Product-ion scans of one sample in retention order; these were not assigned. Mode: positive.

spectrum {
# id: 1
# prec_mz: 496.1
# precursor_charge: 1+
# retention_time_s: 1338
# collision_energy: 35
#m/e	Int.
248.1	1
333.1	42
334.1	100
410.2	1
421.1	1
452.2	7
478.3	1
}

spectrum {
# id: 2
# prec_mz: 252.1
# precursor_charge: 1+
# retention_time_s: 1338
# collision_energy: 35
#m/e	Int.
206.2	100
233.9	99
}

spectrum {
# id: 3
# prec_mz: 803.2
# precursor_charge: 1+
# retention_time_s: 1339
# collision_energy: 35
#m/e	Int.
309.0	37
318.2	24
333.1	100
375.3	5
495.1	21
496.4	5
661.5	4
729.3	5
785.0	4
788.7	4
}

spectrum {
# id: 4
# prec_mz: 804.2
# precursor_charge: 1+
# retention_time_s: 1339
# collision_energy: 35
#m/e	Int.
310.2	35
318.1	21
333.0	100
334.0	86
495.7	19
673.2	45
715.3	22
729.8	87
769.6	26
786.5	18
}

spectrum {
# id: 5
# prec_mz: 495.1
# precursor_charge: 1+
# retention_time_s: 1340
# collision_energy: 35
#m/e	Int.
333.1	100
451.1	2
}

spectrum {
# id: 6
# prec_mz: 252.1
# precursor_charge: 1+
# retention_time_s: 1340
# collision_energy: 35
#m/e	Int.
206.1	100
234.0	90
}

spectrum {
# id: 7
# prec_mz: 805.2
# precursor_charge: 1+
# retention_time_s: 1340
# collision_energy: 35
#m/e	Int.
309.0	47
311.1	39
333.2	59
334.1	77
335.2	100
487.1	39
729.8	43
773.7	57
787.3	31
792.3	33
}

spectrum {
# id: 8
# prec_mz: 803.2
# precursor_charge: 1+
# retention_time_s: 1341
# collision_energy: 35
#m/e	Int.
309.1	36
316.9	4
318.1	17
333.1	100
375.1	4
494.7	7
495.3	15
640.9	4
729.5	5
736.9	5
}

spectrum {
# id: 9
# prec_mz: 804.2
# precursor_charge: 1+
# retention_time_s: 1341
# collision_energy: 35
#m/e	Int.
309.2	46
310.3	32
318.0	20
333.1	100
334.2	30
496.2	27
497.1	17
622.6	12
729.5	73
737.7	15
}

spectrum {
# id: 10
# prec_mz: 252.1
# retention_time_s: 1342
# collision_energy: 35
#m/e	Int.
206.1	98
233.9	100
}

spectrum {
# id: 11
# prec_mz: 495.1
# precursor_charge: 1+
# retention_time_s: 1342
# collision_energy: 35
#m/e	Int.
333.1	100
409.2	1
451.2	6
}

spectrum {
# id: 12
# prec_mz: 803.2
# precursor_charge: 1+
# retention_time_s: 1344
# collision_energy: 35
#m/e	Int.
309.1	38
317.2	5
318.0	21
333.1	100
476.9	6
495.2	23
496.2	7
673.0	4
729.4	4
737.0	4
}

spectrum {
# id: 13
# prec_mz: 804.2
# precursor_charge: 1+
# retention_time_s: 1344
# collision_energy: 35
#m/e	Int.
308.9	36
310.2	35
318.1	16
333.1	100
334.1	78
495.1	18
496.1	27
673.1	16
786.2	19
788.1	13
}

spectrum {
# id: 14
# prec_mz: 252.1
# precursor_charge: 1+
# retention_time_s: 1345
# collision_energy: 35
#m/e	Int.
206.1	100
234.0	97
}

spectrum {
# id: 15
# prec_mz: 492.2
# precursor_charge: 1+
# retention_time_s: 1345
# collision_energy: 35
#m/e	Int.
191.0	7
209.2	11
231.1	5
421.4	6
440.6	28
454.3	7
456.0	12
456.8	100
474.1	9
475.4	5
}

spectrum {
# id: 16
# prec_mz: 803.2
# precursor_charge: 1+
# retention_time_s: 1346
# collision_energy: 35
#m/e	Int.
309.2	34
317.0	5
318.1	22
333.2	100
470.9	5
495.1	28
495.8	2
496.4	3
729.3	3
737.0	3
}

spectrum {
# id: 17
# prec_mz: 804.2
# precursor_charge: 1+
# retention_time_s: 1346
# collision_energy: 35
#m/e	Int.
309.2	42
310.3	33
318.0	24
319.1	25
333.1	100
334.1	99
365.3	16
495.4	34
497.3	20
673.0	26
}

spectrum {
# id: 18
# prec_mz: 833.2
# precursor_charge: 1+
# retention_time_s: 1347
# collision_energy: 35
#m/e	Int.
317.7	18
333.1	100
339.0	52
494.7	17
554.7	31
688.8	21
771.9	17
788.6	16
800.7	16
815.2	18
}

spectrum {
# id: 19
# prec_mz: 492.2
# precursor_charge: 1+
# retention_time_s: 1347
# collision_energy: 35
#m/e	Int.
191.2	14
209.2	18
325.1	5
404.3	5
424.9	5
438.3	5
440.8	19
454.9	7
456.8	100
474.2	17
}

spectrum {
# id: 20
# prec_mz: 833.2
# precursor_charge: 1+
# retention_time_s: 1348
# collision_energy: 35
#m/e	Int.
318.2	19
333.1	100
339.1	44
495.1	37
555.0	12
657.1	11
671.3	13
709.1	23
780.3	26
815.1	55
}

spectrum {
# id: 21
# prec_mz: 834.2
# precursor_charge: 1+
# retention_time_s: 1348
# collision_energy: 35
#m/e	Int.
333.0	34
338.9	23
472.1	26
495.1	23
681.8	28
696.0	81
729.5	29
752.4	31
793.8	100
802.5	65
}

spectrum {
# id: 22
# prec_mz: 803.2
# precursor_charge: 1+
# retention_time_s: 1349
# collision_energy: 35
#m/e	Int.
291.3	18
309.0	39
318.1	16
333.2	100
449.5	16
477.1	16
495.1	24
496.5	22
641.3	16
729.2	23
}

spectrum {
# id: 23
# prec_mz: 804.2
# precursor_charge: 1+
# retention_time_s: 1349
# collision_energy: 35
#m/e	Int.
309.0	27
333.0	28
334.4	23
344.1	20
496.1	18
497.1	17
673.1	32
691.3	30
729.4	100
781.5	39
}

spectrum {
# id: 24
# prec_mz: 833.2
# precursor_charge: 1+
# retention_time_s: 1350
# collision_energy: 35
#m/e	Int.
333.1	100
339.3	36
375.0	26
477.3	24
495.2	88
553.5	36
555.8	19
745.0	27
801.1	31
815.6	38
}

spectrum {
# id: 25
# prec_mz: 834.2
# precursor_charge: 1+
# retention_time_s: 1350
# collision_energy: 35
#m/e	Int.
318.1	24
333.1	100
334.2	37
339.2	56
340.1	14
495.0	20
696.0	20
752.3	36
802.5	33
816.1	15
}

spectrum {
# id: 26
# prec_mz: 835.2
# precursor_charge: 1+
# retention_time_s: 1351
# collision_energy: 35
#m/e	Int.
333.3	55
696.5	100
752.6	71
753.3	51
764.9	50
772.3	52
794.9	56
802.5	47
803.4	25
817.1	41
}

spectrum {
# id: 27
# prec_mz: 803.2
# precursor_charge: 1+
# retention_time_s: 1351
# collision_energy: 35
#m/e	Int.
309.0	45
333.1	83
495.7	58
496.3	100
515.8	34
569.7	37
673.0	83
729.4	85
785.2	36
788.6	34
}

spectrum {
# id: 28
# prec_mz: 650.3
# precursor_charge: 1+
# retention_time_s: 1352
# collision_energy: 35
#m/e	Int.
407.1	10
424.7	29
436.1	32
441.8	9
548.5	100
561.8	15
568.2	15
568.9	34
578.5	21
632.1	10
}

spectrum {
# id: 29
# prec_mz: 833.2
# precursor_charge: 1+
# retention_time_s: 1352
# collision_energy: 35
#m/e	Int.
318.2	25
333.1	90
339.1	52
375.3	39
467.3	22
495.3	100
533.2	29
617.2	23
671.1	23
759.0	28
}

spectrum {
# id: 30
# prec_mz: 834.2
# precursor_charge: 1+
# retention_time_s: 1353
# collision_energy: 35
#m/e	Int.
318.1	27
333.2	100
334.1	21
339.0	73
340.2	17
375.0	12
494.9	22
671.0	11
802.5	15
815.9	11
}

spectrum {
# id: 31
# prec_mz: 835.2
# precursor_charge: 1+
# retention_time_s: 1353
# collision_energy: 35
#m/e	Int.
562.1	23
682.5	82
702.9	23
744.1	50
746.6	30
752.9	96
754.2	33
794.0	25
802.6	100
817.8	27
}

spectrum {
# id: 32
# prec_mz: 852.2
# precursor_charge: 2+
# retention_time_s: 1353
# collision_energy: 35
#m/e	Int.
333.1	2
339.2	2
436.1	3
502.1	3
520.2	17
668.2	4
686.1	100
871.1	8
1202.8	14
1364.9	2
}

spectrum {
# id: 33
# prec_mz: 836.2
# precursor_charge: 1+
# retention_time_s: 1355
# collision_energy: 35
#m/e	Int.
558.5	81
565.6	37
667.6	46
677.0	43
698.1	45
793.0	70
803.5	75
804.1	49
810.6	100
818.4	52
}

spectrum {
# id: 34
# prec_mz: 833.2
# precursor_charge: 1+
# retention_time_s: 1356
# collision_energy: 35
#m/e	Int.
272.1	7
318.1	31
333.2	100
339.1	45
345.1	7
495.1	36
505.3	8
671.2	9
801.4	12
815.1	11
}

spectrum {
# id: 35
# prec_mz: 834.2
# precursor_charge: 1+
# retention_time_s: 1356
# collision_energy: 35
#m/e	Int.
333.0	56
455.1	57
682.3	29
695.7	100
752.5	57
776.3	41
793.9	51
794.7	66
802.3	91
817.1	64
}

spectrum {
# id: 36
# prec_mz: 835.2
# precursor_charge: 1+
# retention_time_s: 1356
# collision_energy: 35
#m/e	Int.
333.1	38
695.7	40
696.6	65
752.7	66
753.6	34
794.0	48
803.0	100
810.3	32
817.2	27
817.9	27
}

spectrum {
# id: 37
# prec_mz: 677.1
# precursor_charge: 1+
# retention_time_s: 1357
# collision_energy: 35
#m/e	Int.
258.2	29
286.1	28
505.0	100
508.5	37
541.3	65
542.9	31
559.9	37
645.3	38
656.3	37
659.2	57
}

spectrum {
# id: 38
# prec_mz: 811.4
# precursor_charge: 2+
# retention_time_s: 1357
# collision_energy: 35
#m/e	Int.
666.5	13
680.2	45
681.0	10
722.8	11
736.9	100
788.5	20
793.7	8
1066.4	6
1164.5	7
1165.5	15
}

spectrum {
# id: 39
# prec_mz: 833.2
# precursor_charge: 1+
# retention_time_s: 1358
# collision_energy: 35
#m/e	Int.
333.1	100
339.2	41
495.3	31
591.2	20
626.1	19
671.2	26
698.9	32
739.3	21
790.8	18
796.1	27
}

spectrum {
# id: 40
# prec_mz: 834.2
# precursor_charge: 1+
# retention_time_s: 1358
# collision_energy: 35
#m/e	Int.
333.2	25
334.2	20
496.0	38
738.4	32
752.2	16
752.9	30
772.2	46
794.1	28
802.6	100
814.3	23
}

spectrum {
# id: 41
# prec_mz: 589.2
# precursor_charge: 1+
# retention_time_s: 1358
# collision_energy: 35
#m/e	Int.
311.2	37
323.2	47
335.1	12
365.1	7
377.1	10
401.2	13
505.1	11
523.0	25
541.2	25
559.1	100
}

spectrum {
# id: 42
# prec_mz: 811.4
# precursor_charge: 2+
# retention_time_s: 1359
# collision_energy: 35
#m/e	Int.
666.3	12
680.2	58
680.9	14
722.7	17
728.0	8
736.7	100
737.4	26
788.2	17
1164.5	11
1165.5	17
}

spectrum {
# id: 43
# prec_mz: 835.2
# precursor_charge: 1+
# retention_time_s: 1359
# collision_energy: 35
#m/e	Int.
679.3	33
739.2	41
752.5	60
753.4	30
785.4	31
794.6	100
803.0	50
816.8	38
817.4	29
825.6	29
}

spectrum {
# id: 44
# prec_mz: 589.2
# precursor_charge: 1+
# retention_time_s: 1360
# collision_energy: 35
#m/e	Int.
311.2	42
323.2	53
335.2	12
347.1	8
401.2	13
417.0	7
505.1	12
523.1	21
541.1	33
559.0	100
}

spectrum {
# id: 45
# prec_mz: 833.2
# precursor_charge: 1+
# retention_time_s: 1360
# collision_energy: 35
#m/e	Int.
333.1	100
409.5	23
495.0	32
710.0	80
759.0	23
796.1	42
814.8	65
815.8	66
817.8	36
820.3	71
}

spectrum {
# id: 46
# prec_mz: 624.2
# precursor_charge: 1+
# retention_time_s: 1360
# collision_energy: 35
#m/e	Int.
311.2	13
323.2	9
325.1	4
335.2	3
340.9	4
505.0	4
523.0	14
541.2	15
559.1	68
588.8	100
}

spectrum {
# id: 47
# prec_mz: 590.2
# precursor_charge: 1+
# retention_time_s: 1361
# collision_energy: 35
#m/e	Int.
311.1	19
312.2	27
323.0	23
324.2	32
402.2	9
506.2	12
524.0	18
542.0	24
559.1	28
560.1	100
}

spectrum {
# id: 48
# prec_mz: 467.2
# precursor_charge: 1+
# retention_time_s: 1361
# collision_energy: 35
#m/e	Int.
163.1	23
167.3	18
291.0	14
305.0	83
326.2	25
378.0	13
422.9	16
425.4	13
431.1	18
449.2	100
}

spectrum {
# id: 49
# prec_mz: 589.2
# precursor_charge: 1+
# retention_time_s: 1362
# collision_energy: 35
#m/e	Int.
311.1	33
323.1	51
335.2	10
347.0	8
401.2	10
419.2	7
505.1	10
523.1	26
541.2	29
559.0	100
}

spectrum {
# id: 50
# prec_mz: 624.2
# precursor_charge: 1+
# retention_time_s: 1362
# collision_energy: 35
#m/e	Int.
311.1	20
323.2	12
335.1	3
340.9	5
505.1	6
523.0	23
541.1	23
559.0	97
588.3	35
588.9	100
}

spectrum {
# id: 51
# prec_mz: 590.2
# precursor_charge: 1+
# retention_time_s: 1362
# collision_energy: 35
#m/e	Int.
311.1	16
312.2	27
323.2	19
324.2	36
402.2	12
506.2	13
524.2	20
542.1	24
559.3	20
560.2	100
}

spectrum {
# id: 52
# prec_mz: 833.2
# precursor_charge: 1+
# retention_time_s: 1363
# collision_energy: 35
#m/e	Int.
495.0	62
577.1	60
657.1	62
659.4	52
731.8	49
759.5	70
771.2	40
815.3	46
820.7	72
821.4	100
}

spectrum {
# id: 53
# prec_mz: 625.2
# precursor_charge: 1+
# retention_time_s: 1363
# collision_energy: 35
#m/e	Int.
311.1	6
312.3	10
324.2	11
413.2	13
524.1	13
541.9	17
559.9	88
589.1	17
590.0	100
607.3	17
}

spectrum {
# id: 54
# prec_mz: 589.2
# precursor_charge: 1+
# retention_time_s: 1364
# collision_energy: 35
#m/e	Int.
311.2	37
323.2	52
335.2	13
347.1	8
365.1	8
401.1	14
523.0	26
541.2	32
558.5	12
559.2	100
}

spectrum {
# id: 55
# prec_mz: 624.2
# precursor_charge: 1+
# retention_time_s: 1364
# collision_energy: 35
#m/e	Int.
311.1	17
323.2	16
325.1	4
341.0	4
505.1	5
523.0	18
541.2	25
559.1	92
588.2	17
588.9	100
}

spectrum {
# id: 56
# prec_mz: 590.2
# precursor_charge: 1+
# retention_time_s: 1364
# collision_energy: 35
#m/e	Int.
311.0	18
312.1	25
323.0	22
324.2	34
402.2	9
506.1	11
524.2	26
542.1	24
559.0	27
560.1	100
}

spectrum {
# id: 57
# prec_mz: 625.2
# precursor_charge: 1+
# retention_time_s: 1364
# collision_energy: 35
#m/e	Int.
311.1	10
312.2	10
324.1	12
413.3	14
524.2	15
542.2	19
560.0	85
589.2	28
590.0	100
607.2	22
}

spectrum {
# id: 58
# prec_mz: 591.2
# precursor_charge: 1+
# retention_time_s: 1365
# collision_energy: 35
#m/e	Int.
312.3	26
313.2	27
323.3	24
325.2	23
403.2	16
525.1	49
543.2	24
560.6	38
561.2	100
573.1	13
}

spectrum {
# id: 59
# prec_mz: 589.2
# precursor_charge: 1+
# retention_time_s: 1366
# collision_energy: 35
#m/e	Int.
311.2	48
323.2	51
335.1	12
365.1	8
401.1	10
419.1	10
505.2	15
523.1	23
541.1	32
559.0	100
}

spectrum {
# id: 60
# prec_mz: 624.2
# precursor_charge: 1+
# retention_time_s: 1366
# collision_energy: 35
#m/e	Int.
311.1	19
323.2	17
325.2	4
341.0	6
523.0	19
541.1	24
558.4	11
559.2	85
588.4	42
589.1	100
}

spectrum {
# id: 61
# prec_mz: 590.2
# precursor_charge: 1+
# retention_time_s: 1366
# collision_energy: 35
#m/e	Int.
311.2	24
312.3	33
323.2	33
324.3	48
402.2	13
506.2	14
524.2	23
542.1	28
559.2	44
560.1	100
}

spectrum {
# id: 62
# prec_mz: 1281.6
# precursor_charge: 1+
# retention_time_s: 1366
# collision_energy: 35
#m/e	Int.
679.3	66
1116.6	100
1237.6	46
}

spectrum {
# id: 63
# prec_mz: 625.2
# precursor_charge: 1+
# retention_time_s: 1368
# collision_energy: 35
#m/e	Int.
311.2	10
324.2	11
413.2	21
524.1	25
542.1	25
559.5	22
560.2	70
589.6	100
590.2	55
607.2	31
}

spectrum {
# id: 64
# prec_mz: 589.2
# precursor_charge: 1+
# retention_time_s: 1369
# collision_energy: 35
#m/e	Int.
291.2	9
311.2	47
323.2	56
335.2	12
401.2	12
505.2	14
523.1	22
541.2	25
558.4	9
559.0	100
}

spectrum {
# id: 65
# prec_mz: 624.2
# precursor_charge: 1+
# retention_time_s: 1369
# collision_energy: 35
#m/e	Int.
311.2	21
323.2	13
335.1	3
340.9	6
505.1	4
523.1	19
541.1	21
559.1	89
588.3	21
589.0	100
}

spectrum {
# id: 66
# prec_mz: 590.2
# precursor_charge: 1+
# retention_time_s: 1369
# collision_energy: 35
#m/e	Int.
311.1	17
312.0	31
323.2	23
324.1	41
348.1	10
506.2	14
524.1	29
542.1	19
559.1	10
560.1	100
}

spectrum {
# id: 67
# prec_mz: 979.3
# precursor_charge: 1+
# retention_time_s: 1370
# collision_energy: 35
#m/e	Int.
608.1	40
803.6	55
805.8	33
809.5	26
847.3	28
862.5	34
912.6	65
919.1	29
926.5	100
961.0	53
}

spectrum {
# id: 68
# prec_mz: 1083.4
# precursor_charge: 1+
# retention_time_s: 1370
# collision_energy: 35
#m/e	Int.
779.0	12
880.4	7
908.3	7
969.9	11
1001.6	10
1003.6	7
1011.2	37
1054.4	100
1061.0	16
1065.3	13
}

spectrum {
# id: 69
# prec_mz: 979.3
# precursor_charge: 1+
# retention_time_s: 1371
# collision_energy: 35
#m/e	Int.
482.9	45
719.5	37
804.0	11
806.0	100
901.0	10
935.2	36
960.7	33
}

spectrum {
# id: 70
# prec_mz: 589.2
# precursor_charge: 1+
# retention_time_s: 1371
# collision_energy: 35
#m/e	Int.
291.1	11
311.1	35
323.1	49
335.2	13
341.0	10
401.2	12
505.0	22
541.1	16
559.1	100
571.2	16
}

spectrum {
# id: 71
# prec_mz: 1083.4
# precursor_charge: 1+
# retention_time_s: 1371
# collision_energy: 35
#m/e	Int.
786.5	39
803.3	40
889.7	55
898.3	100
899.6	45
907.3	89
921.6	47
965.3	41
1004.9	43
1011.6	65
}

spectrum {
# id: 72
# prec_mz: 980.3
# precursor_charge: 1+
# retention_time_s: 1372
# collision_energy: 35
#m/e	Int.
524.4	48
553.4	55
697.5	25
721.3	24
811.3	20
921.0	100
935.6	16
940.0	57
948.0	23
965.1	32
}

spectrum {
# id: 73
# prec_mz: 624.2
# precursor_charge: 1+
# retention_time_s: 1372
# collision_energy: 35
#m/e	Int.
311.1	29
323.2	23
340.9	6
523.1	17
541.1	16
559.0	91
567.0	7
582.0	9
588.8	100
606.2	8
}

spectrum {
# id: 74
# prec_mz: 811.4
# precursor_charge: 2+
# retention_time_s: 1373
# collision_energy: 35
#m/e	Int.
666.1	14
680.1	48
680.9	14
723.1	11
736.7	100
737.4	19
788.3	20
793.7	7
1164.5	12
1165.5	15
}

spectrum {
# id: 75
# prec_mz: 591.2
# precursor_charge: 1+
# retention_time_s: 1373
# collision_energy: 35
#m/e	Int.
289.2	100
325.2	49
377.2	80
393.1	71
411.2	59
424.5	55
470.1	96
501.3	96
561.1	88
573.1	83
}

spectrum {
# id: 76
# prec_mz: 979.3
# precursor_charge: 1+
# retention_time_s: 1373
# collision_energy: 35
#m/e	Int.
378.9	20
567.0	100
652.6	85
803.3	28
}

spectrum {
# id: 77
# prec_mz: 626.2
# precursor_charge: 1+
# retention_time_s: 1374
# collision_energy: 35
#m/e	Int.
219.2	37
342.9	6
393.2	10
413.2	11
414.3	15
466.9	9
560.9	10
590.5	42
591.1	47
608.4	100
}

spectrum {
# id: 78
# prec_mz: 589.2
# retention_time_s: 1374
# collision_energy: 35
#m/e	Int.
311.3	56
323.1	34
377.2	14
401.2	26
473.3	15
523.1	30
529.0	19
541.1	32
559.2	100
571.1	39
}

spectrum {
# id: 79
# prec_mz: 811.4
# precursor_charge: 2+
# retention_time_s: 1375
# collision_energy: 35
#m/e	Int.
666.2	11
680.2	47
680.9	11
722.8	13
736.9	100
788.5	19
1065.6	6
1164.6	6
1165.5	16
1222.6	6
}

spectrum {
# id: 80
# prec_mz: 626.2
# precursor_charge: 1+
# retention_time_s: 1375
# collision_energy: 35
#m/e	Int.
219.2	60
396.4	14
413.5	23
414.3	36
448.7	8
590.9	60
594.1	22
607.9	37
608.7	100
616.8	9
}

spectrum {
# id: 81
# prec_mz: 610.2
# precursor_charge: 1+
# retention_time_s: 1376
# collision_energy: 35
#m/e	Int.
195.1	15
365.1	12
368.2	9
397.2	84
398.3	40
436.2	12
448.2	100
449.2	42
577.2	20
578.3	16
}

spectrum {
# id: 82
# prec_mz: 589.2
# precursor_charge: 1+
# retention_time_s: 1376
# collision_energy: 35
#m/e	Int.
311.2	66
323.1	66
401.2	22
431.1	18
522.9	17
528.8	18
541.1	38
559.0	100
565.2	26
570.9	35
}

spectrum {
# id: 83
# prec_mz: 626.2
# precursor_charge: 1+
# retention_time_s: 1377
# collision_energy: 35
#m/e	Int.
219.2	28
237.4	5
413.2	9
414.3	17
560.9	5
590.5	16
591.1	21
594.2	7
608.3	100
610.7	5
}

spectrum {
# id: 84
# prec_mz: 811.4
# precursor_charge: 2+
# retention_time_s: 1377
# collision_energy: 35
#m/e	Int.
666.2	17
680.2	57
681.0	13
722.7	13
736.4	36
737.0	100
788.3	16
1164.5	10
1165.5	18
1222.6	10
}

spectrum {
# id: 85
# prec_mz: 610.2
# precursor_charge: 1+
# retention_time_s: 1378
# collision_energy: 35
#m/e	Int.
195.1	16
365.2	11
368.2	10
397.2	89
398.2	40
436.1	15
448.2	100
449.3	39
577.3	19
578.2	15
}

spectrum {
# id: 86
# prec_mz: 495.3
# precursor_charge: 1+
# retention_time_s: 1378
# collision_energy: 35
#m/e	Int.
303.2	16
333.1	89
371.3	100
424.9	17
428.6	8
441.3	20
451.3	17
458.6	13
459.3	91
477.3	26
}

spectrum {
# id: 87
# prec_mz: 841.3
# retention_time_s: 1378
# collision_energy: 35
#m/e	Int.
464.2	9
490.2	9
508.0	7
522.1	23
629.3	10
643.1	6
647.2	46
679.1	100
773.2	10
809.2	26
}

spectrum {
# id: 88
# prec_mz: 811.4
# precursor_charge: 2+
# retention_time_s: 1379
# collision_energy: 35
#m/e	Int.
666.1	14
679.8	12
680.5	53
722.9	16
736.7	100
737.4	26
788.6	19
1164.4	10
1165.6	16
1222.5	7
}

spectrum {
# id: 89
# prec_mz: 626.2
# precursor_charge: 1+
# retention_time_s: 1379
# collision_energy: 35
#m/e	Int.
219.2	19
381.2	13
413.3	15
414.1	27
450.5	8
467.1	5
548.3	6
590.7	12
608.3	100
615.6	11
}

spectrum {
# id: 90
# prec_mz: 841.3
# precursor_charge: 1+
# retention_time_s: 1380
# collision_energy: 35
#m/e	Int.
464.1	11
508.2	5
522.2	16
611.1	6
643.1	5
647.2	58
679.1	100
773.1	7
808.7	8
809.3	32
}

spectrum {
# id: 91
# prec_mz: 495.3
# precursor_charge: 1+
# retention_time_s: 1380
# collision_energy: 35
#m/e	Int.
303.3	22
333.1	64
371.3	100
424.9	47
440.5	12
441.3	21
451.2	22
458.3	10
459.2	66
477.3	34
}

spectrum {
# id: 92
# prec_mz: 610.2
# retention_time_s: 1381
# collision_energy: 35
#m/e	Int.
195.1	15
365.2	11
368.1	10
397.2	86
398.2	44
436.1	17
448.2	100
449.2	45
577.2	19
578.2	17
}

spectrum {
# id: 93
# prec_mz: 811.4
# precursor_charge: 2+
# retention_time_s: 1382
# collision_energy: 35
#m/e	Int.
666.1	14
680.1	49
680.9	13
722.8	15
736.7	100
737.4	24
788.6	14
793.2	8
1164.5	11
1165.5	16
}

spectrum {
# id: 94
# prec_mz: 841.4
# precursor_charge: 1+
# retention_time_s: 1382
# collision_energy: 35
#m/e	Int.
464.2	8
508.0	9
522.2	23
629.1	9
647.1	50
652.3	7
679.1	100
800.3	9
805.4	6
809.3	25
}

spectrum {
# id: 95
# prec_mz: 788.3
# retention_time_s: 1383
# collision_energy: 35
#m/e	Int.
355.0	26
510.3	24
540.8	42
556.0	33
596.1	37
623.0	23
625.8	23
654.6	35
724.6	73
770.2	100
}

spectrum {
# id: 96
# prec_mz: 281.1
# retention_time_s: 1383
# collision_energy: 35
#m/e	Int.
128.2	11
165.2	26
200.2	10
235.0	21
248.5	16
249.1	100
253.2	10
262.6	9
263.2	20
265.1	14
}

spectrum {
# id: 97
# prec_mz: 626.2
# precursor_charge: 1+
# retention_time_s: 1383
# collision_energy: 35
#m/e	Int.
332.6	10
382.4	13
413.2	16
414.3	47
487.5	6
560.9	10
594.3	8
596.4	8
608.3	100
611.2	8
}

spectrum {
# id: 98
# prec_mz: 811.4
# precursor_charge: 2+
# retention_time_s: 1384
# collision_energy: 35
#m/e	Int.
666.4	11
680.2	43
680.9	14
723.1	13
736.7	100
737.4	34
788.2	15
793.7	11
1164.5	10
1165.5	17
}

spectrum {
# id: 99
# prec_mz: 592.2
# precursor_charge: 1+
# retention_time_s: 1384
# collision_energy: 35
#m/e	Int.
177.2	21
344.2	100
416.3	3
430.1	2
}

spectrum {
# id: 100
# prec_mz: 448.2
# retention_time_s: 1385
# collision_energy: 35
#m/e	Int.
137.2	12
153.2	4
225.2	4
233.2	13
251.1	100
269.1	15
317.1	4
404.2	4
429.7	4
430.5	17
}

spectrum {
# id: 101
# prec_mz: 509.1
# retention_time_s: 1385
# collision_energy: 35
#m/e	Int.
347.1	100
}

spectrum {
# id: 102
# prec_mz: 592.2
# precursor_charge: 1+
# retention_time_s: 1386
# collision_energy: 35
#m/e	Int.
177.2	20
344.1	100
416.2	2
}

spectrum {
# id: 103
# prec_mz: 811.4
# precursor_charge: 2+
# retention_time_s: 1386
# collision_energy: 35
#m/e	Int.
666.6	14
680.3	56
681.0	14
722.7	17
736.7	100
737.5	40
788.3	21
793.6	14
1164.5	12
1165.6	24
}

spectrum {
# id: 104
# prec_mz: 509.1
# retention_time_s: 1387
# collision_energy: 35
#m/e	Int.
347.1	100
}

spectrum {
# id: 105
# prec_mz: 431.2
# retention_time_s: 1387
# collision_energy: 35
#m/e	Int.
159.2	7
216.2	100
217.2	35
251.1	6
268.9	5
298.2	7
341.2	6
395.7	5
413.0	25
422.3	7
}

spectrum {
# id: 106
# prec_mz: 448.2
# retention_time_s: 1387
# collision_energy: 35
#m/e	Int.
233.1	30
250.2	10
251.2	100
267.9	6
269.0	69
300.2	8
413.1	7
428.9	7
430.4	63
431.2	8
}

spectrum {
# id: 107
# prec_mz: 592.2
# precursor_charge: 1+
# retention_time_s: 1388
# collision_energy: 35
#m/e	Int.
177.1	20
344.2	100
416.2	3
}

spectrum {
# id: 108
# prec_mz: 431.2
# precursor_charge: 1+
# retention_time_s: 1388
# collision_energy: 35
#m/e	Int.
159.2	11
216.2	100
217.2	18
233.1	10
269.1	7
359.2	12
377.0	9
395.1	11
412.2	9
413.1	41
}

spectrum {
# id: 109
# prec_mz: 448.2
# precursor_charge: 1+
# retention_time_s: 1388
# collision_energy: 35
#m/e	Int.
173.3	5
233.1	39
251.0	100
268.4	24
269.1	57
404.1	7
412.6	9
429.5	16
430.4	47
431.3	6
}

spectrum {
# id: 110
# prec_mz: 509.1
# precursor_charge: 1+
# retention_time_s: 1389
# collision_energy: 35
#m/e	Int.
347.1	100
}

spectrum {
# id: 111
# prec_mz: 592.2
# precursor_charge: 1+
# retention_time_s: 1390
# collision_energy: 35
#m/e	Int.
177.2	19
344.1	100
416.1	3
}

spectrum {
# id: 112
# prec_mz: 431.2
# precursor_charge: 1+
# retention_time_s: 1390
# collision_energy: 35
#m/e	Int.
216.2	44
217.2	16
251.1	14
269.2	21
332.4	10
341.1	12
359.1	15
377.0	21
394.9	24
413.0	100
}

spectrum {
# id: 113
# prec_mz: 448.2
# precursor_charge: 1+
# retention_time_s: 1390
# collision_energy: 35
#m/e	Int.
173.3	8
233.1	53
250.2	26
251.1	100
268.0	15
269.0	81
412.6	17
429.2	8
430.0	30
430.7	39
}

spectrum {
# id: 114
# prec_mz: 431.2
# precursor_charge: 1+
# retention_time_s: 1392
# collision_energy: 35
#m/e	Int.
216.2	44
233.1	18
251.1	15
269.0	29
341.1	13
358.9	23
377.1	16
395.1	20
413.0	100
414.2	7
}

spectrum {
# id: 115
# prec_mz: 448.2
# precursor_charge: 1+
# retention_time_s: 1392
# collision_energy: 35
#m/e	Int.
163.3	9
233.1	63
250.4	29
251.1	100
268.2	21
268.9	84
412.3	9
413.1	12
429.8	48
430.8	51
}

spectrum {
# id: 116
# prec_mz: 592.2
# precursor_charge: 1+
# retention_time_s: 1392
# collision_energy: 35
#m/e	Int.
177.1	19
344.1	100
416.3	3
}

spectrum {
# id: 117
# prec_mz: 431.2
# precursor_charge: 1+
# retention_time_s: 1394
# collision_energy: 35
#m/e	Int.
216.1	33
217.2	11
233.0	15
251.1	12
341.0	29
359.2	22
377.2	14
395.2	34
412.4	11
413.0	100
}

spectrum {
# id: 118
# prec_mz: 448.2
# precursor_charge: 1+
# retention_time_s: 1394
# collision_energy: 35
#m/e	Int.
173.2	10
233.1	50
250.2	16
251.1	100
268.2	11
268.9	94
286.1	16
413.0	16
429.8	37
430.5	59
}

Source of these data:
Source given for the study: Spinacia oleracea
Instrument: LTQ-FT (Thermo Fisher Scientific)
Sample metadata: organism: Spinacia oleracea; cultivar: Wasesaradaakari; tissue: leaf
Dataset: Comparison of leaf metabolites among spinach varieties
